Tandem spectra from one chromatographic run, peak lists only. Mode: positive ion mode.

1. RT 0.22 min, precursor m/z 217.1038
98.9801:5
108.9625:25
110.0858:6
116.9876:10
126.9750:23
134.9974:7
144.9827:19
153.0095:60
162.9943:100
163.9919:24
164.0197:5
164.9977:5
181.0036:19
182.9693:6
189.0238:8
190.9886:37
191.9767:7
199.0789:6

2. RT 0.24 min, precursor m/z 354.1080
97.0294:14
161.0299:21
167.0188:16
169.0311:27
173.0320:37
174.0462:23
183.0509:15
185.0290:29
203.0416:24
245.0500:100
246.0519:20
247.0463:27
257.0483:22
263.0632:33
264.0667:14
265.0625:16
287.0643:14
305.0700:34

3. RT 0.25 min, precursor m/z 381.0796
263.0604:4
381.0792:100

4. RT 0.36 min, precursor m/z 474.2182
86.0971:38
88.0418:2
127.0385:4
130.0496:2
132.0659:2
132.1017:100
133.1048:4
136.0588:2
145.0504:10
163.0619:7
221.0191:3

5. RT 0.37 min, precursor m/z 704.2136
145.0500:4
163.0607:11
272.0652:2
325.1129:5
353.0926:3
362.0968:25
363.0997:2
365.1057:100
366.1084:6

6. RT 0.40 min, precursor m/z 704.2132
145.0493:4
163.0601:13
272.0658:3
325.1131:5
353.0921:4
362.0968:31
363.0988:2
365.1057:100
366.1096:7

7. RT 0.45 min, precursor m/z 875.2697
353.0937:4
362.0968:100
363.1014:8
364.0898:2
533.1558:11
533.6538:5
534.1563:3

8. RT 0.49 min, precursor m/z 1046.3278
163.0612:6
325.1122:7
326.1173:2
343.1285:4
362.0960:100
363.1014:10
365.1070:16
533.1562:39
533.6547:20
534.1638:5
534.6584:3

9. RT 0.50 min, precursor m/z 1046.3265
163.0630:8
325.1108:9
326.1110:3
343.1253:4
362.0974:100
363.0968:4
364.0924:4
365.1036:16
533.1537:41
533.6570:16
534.1556:6
534.6604:2

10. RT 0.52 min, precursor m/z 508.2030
103.0527:3
107.0496:3
120.0812:100
121.0847:3
145.0498:4
149.0567:8
163.0560:3
166.0857:53
167.0925:6
276.9975:2
279.0462:2
365.1059:10

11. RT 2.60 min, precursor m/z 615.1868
120.0828:5
186.0310:7
203.0660:4
233.0240:5
301.0778:12
316.0509:6
320.9865:4
337.1028:100
338.1113:17
339.1075:6
373.0036:8
398.8562:4
403.4212:5
410.0517:4
452.9964:4
504.1089:5
551.2150:4
589.1028:5

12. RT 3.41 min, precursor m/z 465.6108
116.0704:45
157.0956:23
169.1335:29
171.1143:28
185.0943:20
197.1033:100
197.1311:19
209.1266:14
214.1304:43
285.2073:16
296.1720:34
297.1747:15
310.2100:15
313.1938:16
328.1736:14
356.2308:11
393.2190:12
444.2411:33

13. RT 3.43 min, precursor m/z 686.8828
110.0727:26
119.0822:54
183.1499:82
195.0761:34
202.1177:20
205.1192:28
211.1458:51
230.1142:100
252.1102:40
282.1810:48
365.2048:55
413.7337:26
448.2306:34
519.2674:22
572.3320:26
572.8342:27
615.3619:19
666.3601:26

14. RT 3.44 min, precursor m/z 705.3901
102.0561:13
112.0873:8
113.0683:6
116.0677:7
157.1083:14
186.0874:6
229.1555:100
230.1596:7
248.1743:6
261.1294:6
418.6732:7
447.9040:7
457.9783:6
515.2557:6
536.7843:7
644.0062:28
656.3023:7
680.8765:7

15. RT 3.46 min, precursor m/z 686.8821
119.0818:52
183.1485:100
195.0793:20
202.1197:31
211.1403:36
212.1022:21
212.1450:18
230.1145:73
282.1824:27
365.2076:30
365.6985:13
377.2257:15
379.2317:16
413.7304:35
448.2279:19
449.2403:14
514.7945:14
572.3265:32

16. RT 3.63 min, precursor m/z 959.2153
183.1510:17
184.1513:10
187.1480:5
189.1223:10
211.1448:42
286.1767:100
287.1796:30
288.1819:5
495.1693:5
503.9702:5
715.9796:6
729.3506:7
787.8881:5
788.1058:5
830.9009:5
858.6448:5
858.9061:8
859.1600:6

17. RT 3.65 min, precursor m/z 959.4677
84.0468:9
116.0694:8
183.1467:20
189.1237:8
197.1275:8
211.1451:28
286.1770:100
287.1829:21
288.1842:8
385.2445:16
658.3625:8
742.0472:7
763.3414:7
858.4004:8
858.9125:7
873.7039:7
888.1821:7
955.7707:8

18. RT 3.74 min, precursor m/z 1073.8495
183.1483:20
189.1254:5
211.1455:23
233.0925:6
286.1765:100
287.1792:20
288.1824:5
585.3972:5
775.6888:5
813.0399:5
839.8726:5
845.3871:6
846.4194:5
902.0945:6
902.4213:7
940.7784:8
979.1188:7
982.0661:5

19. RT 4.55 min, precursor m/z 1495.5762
180.1018:27
226.1167:18
263.1750:18
291.1683:44
293.1858:70
303.1720:28
321.1790:100
322.1892:22
453.2495:17
501.2352:19
502.3113:20
531.3154:38
532.3192:26
552.3078:16
1433.8339:15
1441.5610:30
1441.8186:42
1442.0592:16

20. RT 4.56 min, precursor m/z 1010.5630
143.1168:44
169.1332:57
197.1286:89
205.1178:63
230.1162:42
280.1674:90
282.1801:41
298.1753:47
325.1857:100
396.2223:88
426.2331:57
509.3029:68
572.3306:82
572.8290:48
622.3930:59
729.4050:66
862.4771:71
863.4787:48

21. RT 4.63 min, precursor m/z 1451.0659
261.1103:14
277.1905:100
278.1878:16
305.1855:48
306.1821:13
325.1853:11
402.2400:11
515.3235:31
516.3174:10
666.3688:15
862.4695:16
1360.7506:10
1437.0767:16
1437.3112:36
1437.5542:49
1437.8142:25
1438.0691:26
1438.3987:10

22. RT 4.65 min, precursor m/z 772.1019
86.0994:8
183.1501:9
197.1301:6
226.1189:24
226.1576:6
227.1156:6
229.1540:100
230.1495:9
251.1472:7
263.1008:6
339.1992:9
478.2641:5
488.2087:6
602.2903:8
658.7932:5
742.9363:8
750.3932:10
750.9227:6

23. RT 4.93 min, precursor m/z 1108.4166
183.1511:25
211.1468:10
226.1179:74
248.1250:13
257.1270:9
323.1945:9
328.1560:13
345.1763:100
346.1809:19
408.2549:14
436.2553:42
437.2581:20
555.3177:15
640.3699:9
780.4205:22
781.4241:11
1015.8374:12
1016.5813:10

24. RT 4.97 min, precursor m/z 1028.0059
110.0719:20
115.0882:17
169.1302:15
171.1509:18
183.1494:30
197.1301:17
199.1512:17
211.1441:27
212.1465:19
226.1177:100
309.1559:16
323.1695:38
325.1867:16
327.1664:19
354.1801:20
452.2975:14
507.2299:16
862.4728:17

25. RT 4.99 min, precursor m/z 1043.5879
169.1365:21
183.1502:38
197.1275:16
198.1212:21
211.1442:41
226.1181:100
226.1520:24
243.1504:16
257.1248:26
323.1701:19
327.1654:20
354.1808:18
436.2572:39
438.2379:37
511.2872:18
624.3724:18
640.8719:16
946.5380:18

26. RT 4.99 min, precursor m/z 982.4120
115.0846:14
183.1491:49
198.1236:17
211.1425:43
212.1438:13
226.1187:100
323.1708:13
327.1670:22
354.1779:21
436.2589:21
453.2401:13
507.2249:20
511.2867:21
598.2976:14
624.3717:24
697.3662:13
729.7368:17
862.4795:14

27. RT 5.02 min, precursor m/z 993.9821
129.1005:11
169.1326:15
183.1487:54
197.1268:13
198.1234:24
211.1430:45
226.1188:100
226.1560:15
227.1200:14
323.1722:30
327.1679:15
339.2014:16
354.1765:16
436.2562:22
453.2433:17
552.3093:10
598.3052:10
624.3699:15

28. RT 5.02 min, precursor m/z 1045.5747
183.1489:64
198.1212:24
211.1437:45
226.1181:100
227.1200:28
309.1522:19
323.1721:34
327.1646:29
354.1790:31
436.2471:21
437.2594:20
440.2476:18
452.2854:17
453.2388:17
470.2436:20
511.2833:19
604.3362:20
624.3743:35

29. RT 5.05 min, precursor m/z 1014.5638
169.1348:21
183.1492:48
211.1434:39
226.1187:100
226.1558:17
227.1194:17
323.1719:32
327.1632:14
354.1782:31
436.2540:36
470.2432:18
507.2219:15
511.2881:21
598.2981:15
624.3676:23
640.3751:19
729.3997:16
862.4802:15

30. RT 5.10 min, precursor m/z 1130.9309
183.1475:49
197.1295:17
198.1278:18
211.1408:46
226.1192:100
228.1345:17
252.1105:18
323.1708:21
327.1667:35
354.1764:34
396.2240:21
436.2551:47
493.2762:16
598.3088:30
624.3704:40
625.3666:16
862.4916:16
1059.6233:21

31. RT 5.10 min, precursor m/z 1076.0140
129.1045:17
183.1498:54
198.1251:18
211.1424:56
226.1181:100
226.1542:21
227.1219:17
323.1718:30
339.2051:15
354.1766:34
436.2533:21
453.2435:28
493.2854:15
507.2179:16
598.3022:27
624.3728:17
721.4327:16
729.4076:17

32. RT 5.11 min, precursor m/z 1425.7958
183.1486:37
211.1444:24
226.1196:100
323.1700:19
325.1824:16
327.1679:21
408.2629:22
436.2526:87
437.2516:16
452.2923:16
470.2387:18
511.2885:22
598.2984:27
599.3045:23
640.3730:19
640.8754:18
697.3820:17
1059.6190:21

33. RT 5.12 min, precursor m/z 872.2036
115.0871:18
136.0741:19
169.1345:15
183.1478:41
198.1214:15
211.1431:30
226.1187:100
233.1262:18
282.1835:15
305.1625:14
323.1712:20
340.1626:15
354.1725:25
436.2592:17
453.2410:20
598.2956:19
624.3650:16
697.3715:14

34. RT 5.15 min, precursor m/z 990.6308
110.0725:18
183.1507:52
198.1238:27
211.1426:46
226.1192:100
226.1523:18
227.1199:17
245.1266:15
323.1698:34
327.1664:17
354.1752:29
436.2541:30
453.2428:22
624.3724:22
640.3661:16
640.8766:16
697.3733:15
862.4702:16

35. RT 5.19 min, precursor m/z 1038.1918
86.0976:16
115.0889:18
169.1327:20
183.1482:37
197.1293:11
198.1207:15
211.1453:40
226.1175:100
268.1635:17
323.1730:18
324.2228:13
356.1906:14
367.2366:14
453.2423:22
473.2400:16
566.3215:15
598.2965:12
721.4195:12

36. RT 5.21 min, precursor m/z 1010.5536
86.0978:25
183.1113:18
183.1496:41
198.1253:39
211.1430:31
226.1181:100
227.1216:32
309.1569:18
323.1715:28
344.1952:24
354.1758:30
408.2236:22
436.2579:27
452.2859:23
578.2927:18
624.3722:20
625.3715:18
698.3740:19

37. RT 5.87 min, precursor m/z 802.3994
151.0122:3
220.0361:33
250.0443:10
286.0707:3
299.1004:4
337.2747:100
338.2746:21
339.2813:3
430.1060:5
448.1192:3
466.1292:3
556.3010:9
557.2992:8
604.9357:3
605.3338:4
671.0207:3
705.5535:3
784.4436:3

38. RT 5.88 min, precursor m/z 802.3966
95.0839:4
127.1262:3
147.1120:4
184.0729:4
189.1665:3
220.0370:29
226.1212:4
239.0075:3
263.2387:4
286.0633:3
337.2738:100
338.2774:18
408.4981:3
430.1116:5
556.3039:15
557.3019:3
759.0226:3
767.3804:5

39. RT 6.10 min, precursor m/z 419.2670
211.0995:13
229.1116:15
230.1132:2
247.1220:56
248.1243:6
265.1325:100
266.1373:8
283.1419:11
401.2560:4
419.2693:3

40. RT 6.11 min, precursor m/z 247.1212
98.9864:5
110.9752:9
123.0642:7
131.0002:5
134.9977:5
157.0117:6
179.0328:5
183.0669:5
187.0619:7
190.1311:5
193.0918:5
211.0965:23
212.1067:10
229.1106:70
230.1149:7
231.1386:5
247.1220:100

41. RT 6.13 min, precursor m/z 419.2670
211.1007:10
229.1117:19
247.1225:60
248.1251:5
265.1329:100
266.1372:7
283.1439:10
419.2708:3

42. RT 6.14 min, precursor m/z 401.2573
130.0456:3
144.0148:2
211.1012:15
229.1102:15
229.2880:2
236.1288:2
247.0825:5
247.1207:55
249.1578:9
265.1325:100
266.1392:6
267.1389:2
283.1492:12
362.9843:2

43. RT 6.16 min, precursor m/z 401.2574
133.9881:4
147.0376:4
155.1356:4
205.0127:4
211.1006:16
229.1096:13
247.1224:58
247.1664:4
247.2909:4
248.1248:4
249.1564:9
265.0682:4
265.1331:100
266.1407:8
267.1423:5
283.1449:19
298.9766:4
332.1039:4

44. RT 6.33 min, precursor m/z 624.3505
331.9518:2
393.9737:3
413.9728:3
415.9684:3
455.9919:3
475.9936:3
477.9933:5
540.0051:13
541.0068:4
558.0172:3
622.0290:100

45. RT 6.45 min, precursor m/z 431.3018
112.0289:17
131.0019:36
149.0119:47
167.0232:62
183.1736:9
185.0336:9
203.1117:51
223.0491:100
239.1333:17
257.1416:22
257.2120:13
275.1533:92
276.1590:10
293.1633:44
294.1956:41
331.1802:76
349.1892:79
350.1918:16

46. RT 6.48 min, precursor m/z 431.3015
112.0279:32
131.0009:34
149.0137:41
166.0925:10
167.0222:54
203.1128:42
212.1133:13
223.0482:82
239.1340:14
257.1440:18
257.2115:15
275.1520:100
293.1647:36
294.1929:43
331.1798:63
332.1892:12
349.1909:75
350.1906:8

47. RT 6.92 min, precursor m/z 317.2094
99.0500:3
123.9707:4
144.0099:3
145.0212:4
149.0588:7
220.0772:3
239.1324:11
257.1409:38
275.1527:100
276.1556:6
277.1570:3
277.1863:4
283.7950:3
293.1626:42
294.1701:5
311.1813:4
315.2045:6
317.2088:4

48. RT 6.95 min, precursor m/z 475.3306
239.1330:12
257.1421:24
258.1464:3
275.1528:100
276.1555:14
277.1522:2
293.1641:46
294.1663:5
311.1750:7
457.3151:3

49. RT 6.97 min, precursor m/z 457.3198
239.1315:12
257.1420:21
258.1471:2
275.1530:100
276.1557:12
277.1855:6
293.1638:39
294.1671:5
311.1741:7

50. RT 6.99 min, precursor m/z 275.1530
82.9798:2
84.9607:2
115.0101:2
140.0653:1
168.2168:1
172.0879:1
184.0811:1
186.0941:1
201.0768:2
202.8729:1
207.0934:1
215.0578:1
223.1512:1
239.1305:19
257.1421:18
258.1424:7
259.1396:1
275.1526:100

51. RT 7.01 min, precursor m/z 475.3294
174.9428:2
177.0353:2
183.0781:2
208.0354:3
239.1317:19
255.1176:2
257.1413:18
275.1536:100
276.1583:11
277.1615:9
280.1641:3
293.1637:56
294.1723:6
311.1708:6
339.0070:2
430.0401:2
439.3140:6
457.3190:5

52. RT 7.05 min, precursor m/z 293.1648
107.0908:3
239.1333:14
240.1370:4
257.1411:22
258.1419:6
259.1388:4
275.1523:100
276.1583:19
277.1519:3
293.1660:33

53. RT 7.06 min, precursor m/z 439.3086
117.0913:3
158.1062:3
168.9527:3
180.9616:2
197.9953:3
215.0982:3
239.1339:8
257.1425:23
258.1383:2
275.1536:100
276.1545:18
286.7485:3
291.1221:3
293.1626:41
293.8186:3
311.1838:6
321.1148:2
361.8357:2

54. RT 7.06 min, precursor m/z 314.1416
84.9677:5
105.0352:5
119.0491:5
149.0581:6
150.9826:5
163.0089:5
174.9939:5
187.1114:5
205.0795:5
239.1318:9
257.1452:30
269.0848:7
271.0987:11
275.1539:100
276.1577:18
279.1417:5
291.1357:5
293.1633:55

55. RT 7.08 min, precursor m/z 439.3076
121.0113:6
192.0090:4
239.1317:14
245.1987:4
257.1428:56
258.1449:5
270.8724:4
275.1524:100
276.1567:10
277.1509:4
287.1554:4
293.1609:34
294.1735:8
311.1787:6
337.2005:4
351.1548:5
353.2006:4
364.9758:5

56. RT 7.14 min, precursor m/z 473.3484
112.0271:45
149.0105:16
167.0206:16
185.0314:7
217.1267:35
223.0508:100
225.0520:6
267.1678:9
285.1749:22
303.1845:47
304.1867:9
322.2259:17
322.7273:18
323.2302:8
353.1952:6
359.2128:27
360.2122:10
377.2265:15

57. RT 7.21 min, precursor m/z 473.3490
112.0282:18
131.0020:27
149.0113:33
167.0241:29
211.2036:11
217.1269:69
223.0481:92
267.1635:16
285.1722:19
285.2414:22
303.1841:100
304.1897:12
321.1938:19
322.2249:58
322.7304:24
359.2091:62
360.2139:13
377.2212:40

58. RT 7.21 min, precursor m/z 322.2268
95.0846:9
98.9733:4
109.1017:7
112.9886:4
131.0002:20
149.0121:29
167.0221:27
185.0273:5
211.2059:14
223.0493:15
229.2199:4
267.1602:20
285.1703:25
285.2419:11
286.1701:5
287.1784:4
303.1842:100
304.1866:17

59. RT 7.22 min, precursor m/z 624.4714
112.0280:4
217.1271:21
223.0490:8
226.1318:4
285.2430:3
303.1843:7
322.2260:62
322.7275:24
323.2289:6
325.2350:100
326.2386:8
331.2319:3
359.2106:10
377.2216:8
540.0094:3
622.0297:27

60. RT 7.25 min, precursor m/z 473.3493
112.0279:16
131.0014:17
149.0131:23
167.0231:32
185.0340:7
217.1260:56
223.0496:81
267.1629:17
285.1727:28
285.2452:12
303.1844:100
304.1854:9
321.1954:15
322.2253:44
322.7260:16
359.2114:49
360.2136:9
377.2215:35

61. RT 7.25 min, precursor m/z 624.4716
112.0282:4
217.1269:15
223.0493:6
226.1319:3
285.2409:3
303.1832:6
322.2265:37
322.7272:14
323.2287:4
325.2346:100
326.2372:8
331.2306:2
359.2113:9
377.2191:6
477.9889:3
540.0076:7
558.0201:3
622.0276:50

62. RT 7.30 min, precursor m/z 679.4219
167.0209:6
267.1630:22
285.1722:29
303.1841:100
304.1863:10
321.1918:13
341.2022:23
342.1955:6
359.2118:32
360.2134:9
375.2479:21
376.2527:8
377.1723:8
377.2196:15
551.3996:6
569.4086:19
570.4084:9
587.4163:8

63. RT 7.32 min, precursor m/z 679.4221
267.1622:14
285.1716:44
303.1840:100
304.1882:21
321.1966:31
341.1994:22
351.2459:11
359.2115:35
375.2503:54
376.2515:16
377.1707:8
377.2187:14
379.1790:9
396.1832:7
397.1838:8
551.3988:9
569.4066:35
570.4047:10

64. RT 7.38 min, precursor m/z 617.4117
184.0772:9
225.0769:6
315.1649:100
315.2144:6
316.1706:15
317.1801:9
329.2008:7
330.1781:6
333.1732:71
351.1795:8
381.2071:7
393.9733:10
427.1043:7
434.3394:6
475.9987:7
511.0254:6
540.0012:13
558.0159:8

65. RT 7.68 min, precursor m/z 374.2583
91.0554:63
95.0855:63
107.0684:28
109.1182:29
135.1133:29
147.1149:32
149.0132:30
161.1307:28
174.9924:35
175.1497:55
245.2263:45
246.2319:28
263.2330:44
317.1891:39
335.1887:57
337.2028:100
338.2784:49
355.2134:39

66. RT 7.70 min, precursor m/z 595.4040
301.2003:4
317.1799:62
318.1834:13
319.1763:3
335.1899:100
336.1939:17
337.1872:2
353.2039:2

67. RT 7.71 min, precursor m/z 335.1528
130.9984:21
140.9851:36
142.9983:28
159.0067:19
167.0020:25
170.9952:35
174.9922:49
179.0180:19
185.0122:19
189.0098:21
190.0096:16
203.0243:15
211.0226:14
215.0208:15
281.0995:22
317.1801:100
318.1829:25
333.1532:40

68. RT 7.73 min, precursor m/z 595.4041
301.1549:2
301.2042:4
317.1793:74
318.1805:9
319.1533:3
319.2172:3
335.1903:100
336.1949:18
337.1710:2
337.2006:3
353.2066:2

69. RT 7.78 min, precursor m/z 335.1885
139.0066:10
140.9872:18
149.0187:10
155.0059:10
163.0094:10
165.0213:9
169.0154:13
174.9874:12
176.9839:10
182.9924:12
189.0072:20
201.0233:12
215.0235:9
297.1333:10
317.1799:100
318.1851:19
333.1582:12
335.1887:94

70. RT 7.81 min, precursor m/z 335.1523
128.9857:12
140.9836:32
149.0114:18
150.0607:13
157.0132:14
165.0015:14
169.0138:17
170.9940:17
174.9854:19
177.0219:18
181.0131:14
181.0469:13
185.0106:13
189.0052:14
205.0100:17
317.1797:100
318.1833:26
333.1540:16

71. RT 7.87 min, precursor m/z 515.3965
95.0895:8
112.0297:56
131.0005:15
167.0225:16
185.0257:7
223.0490:100
224.0525:7
231.1450:51
232.1446:15
239.2374:7
295.1945:10
313.2087:13
331.2148:58
349.2284:14
350.2597:18
350.7592:12
387.2405:29
405.2542:14

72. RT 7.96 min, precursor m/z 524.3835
109.1023:15
166.9852:17
208.9964:19
238.0235:21
239.0207:15
247.0487:15
313.2748:81
347.1900:28
365.1982:23
367.1994:22
385.2036:16
403.2174:59
405.2173:100
406.2250:17
407.2184:23
423.2273:16
461.2414:17
479.2468:15

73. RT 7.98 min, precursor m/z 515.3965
109.1012:11
112.0289:25
131.0019:13
149.0112:16
167.0222:30
223.0485:100
231.1415:51
240.1494:18
295.1904:14
313.2055:32
314.2195:8
331.2152:77
332.2239:19
349.2278:21
350.2582:86
350.7629:31
387.2420:49
405.2569:24

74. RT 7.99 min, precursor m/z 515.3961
112.0293:29
131.0040:15
149.0122:20
167.0233:26
223.0484:76
231.1446:48
240.1517:14
295.1927:13
313.2034:27
331.2157:100
349.2268:14
350.2574:53
350.7603:23
351.2599:10
387.2403:32
388.2419:11
405.2520:24
406.2592:10

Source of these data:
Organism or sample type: Homo sapiens
Acquired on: maXis
Extract: methanol-water (4:1)
Clinical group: healthy
Method: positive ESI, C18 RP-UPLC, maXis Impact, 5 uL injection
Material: breast milk
